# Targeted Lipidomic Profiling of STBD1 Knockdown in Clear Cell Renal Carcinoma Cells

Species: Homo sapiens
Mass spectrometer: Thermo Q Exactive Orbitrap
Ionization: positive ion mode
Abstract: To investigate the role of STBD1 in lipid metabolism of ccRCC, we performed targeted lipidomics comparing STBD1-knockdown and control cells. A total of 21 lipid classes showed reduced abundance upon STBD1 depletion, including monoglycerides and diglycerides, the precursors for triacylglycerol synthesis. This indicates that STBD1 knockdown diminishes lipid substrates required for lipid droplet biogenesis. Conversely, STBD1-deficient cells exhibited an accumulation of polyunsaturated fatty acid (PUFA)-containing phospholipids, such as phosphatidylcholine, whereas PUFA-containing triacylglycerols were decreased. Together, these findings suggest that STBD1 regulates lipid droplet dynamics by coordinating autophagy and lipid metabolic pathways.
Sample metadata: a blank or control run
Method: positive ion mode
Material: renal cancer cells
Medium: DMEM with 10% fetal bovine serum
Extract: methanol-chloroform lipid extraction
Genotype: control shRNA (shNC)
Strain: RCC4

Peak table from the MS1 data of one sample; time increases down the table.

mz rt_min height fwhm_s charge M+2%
663.713 12.65 8.2e4 7 - -
407.333 12.65 7.3e4 330 - -
705.602 12.65 2.6e4 7 - -
824.650 12.65 2.5e4 21 - -
720.735 12.68 1.0e5 6 1 -
619.612 12.68 9.5e4 6 - -
1138.821 12.68 9.3e4 8 - -
646.611 12.68 6.4e4 10 1 -
828.685 12.68 3.1e4 23 - -
429.406 12.68 2.4e4 16 - -
342.869 12.68 2.3e4 23 - -
290.212 12.68 2.0e4 28 - -
546.832 12.68 2.0e4 11 - -
489.945 12.68 1.9e4 38 - -
354.895 12.68 1.8e4 58 - -
687.515 12.71 3.4e5 6 1 -
579.536 12.71 1.9e5 6 1 -
677.486 12.71 1.2e5 6 1 45
679.562 12.71 8.8e4 6 - -
614.572 12.71 8.3e4 8 - -
1160.802 12.71 6.7e4 8 - -
681.499 12.71 6.2e4 6 - -
918.619 12.71 5.7e4 11 1 -
777.657 12.71 5.7e4 20 - -
755.503 12.71 5.4e4 6 1 -
1200.071 12.71 5.2e4 6 - -
749.486 12.71 4.7e4 8 - -
653.548 12.71 3.9e4 8 - -
817.473 12.71 3.7e4 6 - -
704.505 12.71 3.7e4 8 - -
474.286 12.71 3.5e4 18 - -
762.464 12.71 3.2e4 6 - -
488.301 12.71 3.2e4 14 - -
357.227 12.71 2.8e4 15 - -
261.221 12.71 2.5e4 14 - -
471.452 12.71 2.3e4 18 - -
562.402 12.71 2.2e4 8 - -
279.093 12.71 2.1e4 33 - -
621.665 12.71 2.0e4 6 - -
255.159 12.71 2.0e4 66 - -
342.309 12.71 2.0e4 39 - -
213.185 12.71 1.9e4 18 - -
312.253 12.71 1.8e4 49 - -
202.107 12.71 1.8e4 69 - -
614.819 12.71 1.8e4 18 - -
422.882 12.71 1.8e4 55 - -
283.282 12.71 1.8e4 18 - -
391.342 12.71 1.7e4 37 - -
624.848 12.71 1.7e4 49 - -
288.922 12.73 2.8e5 43 - -
406.329 12.73 2.7e5 367 - -
874.654 12.73 2.4e5 11 1 18
760.622 12.73 1.2e5 13 1 -
892.410 12.73 1.1e5 8 1 -
896.637 12.73 7.8e4 13 1 -
640.588 12.73 7.5e4 11 - -
420.885 12.73 7.3e4 13 - -
750.407 12.73 6.4e4 8 1 42
841.716 12.73 5.7e4 10 1 -
782.602 12.73 4.7e4 10 1 -
414.868 12.73 4.5e4 13 - -
294.939 12.73 4.2e4 8 - -
784.621 12.73 4.0e4 15 1 -
576.418 12.73 4.0e4 11 - -
708.514 12.73 3.8e4 13 1 -
280.890 12.73 3.7e4 13 - -
804.585 12.73 3.5e4 8 - -
356.910 12.73 3.4e4 64 - -
556.861 12.73 3.1e4 19 - -
412.853 12.73 3.1e4 14 - -
629.548 12.73 2.9e4 13 - -
352.246 12.73 2.8e4 144 - -
206.117 12.73 2.8e4 13 - -
436.445 12.73 2.8e4 13 - -
492.885 12.73 2.8e4 36 - -
272.944 12.73 2.7e4 23 - -
482.856 12.73 2.4e4 13 - -
279.195 12.73 2.4e4 20 - -
687.443 12.73 2.0e4 20 - -
222.149 12.73 2.0e4 38 - -
404.840 12.73 1.9e4 43 - -
236.164 12.73 1.9e4 26 - -
846.623 12.73 1.8e4 20 - -
209.117 12.73 1.8e4 18 - -
219.211 12.73 1.8e4 59 - -
313.201 12.73 1.7e4 38 - -
557.446 12.73 1.7e4 48 - -
782.568 12.73 1.7e4 23 - -
721.596 12.76 8.5e4 8 1 -
1242.082 12.76 8.3e4 8 1 -
933.438 12.76 7.7e4 8 1 -
722.528 12.76 3.3e4 13 - -
940.600 12.76 2.4e4 31 - -
829.688 12.76 2.2e4 15 - -
478.844 12.76 2.0e4 26 - -
363.311 12.76 1.9e4 26 - -
286.310 12.76 1.8e4 19 - -
661.517 12.78 2.6e5 8 1 12
671.559 12.78 2.2e5 10 1 -
713.531 12.78 5.0e4 6 - -
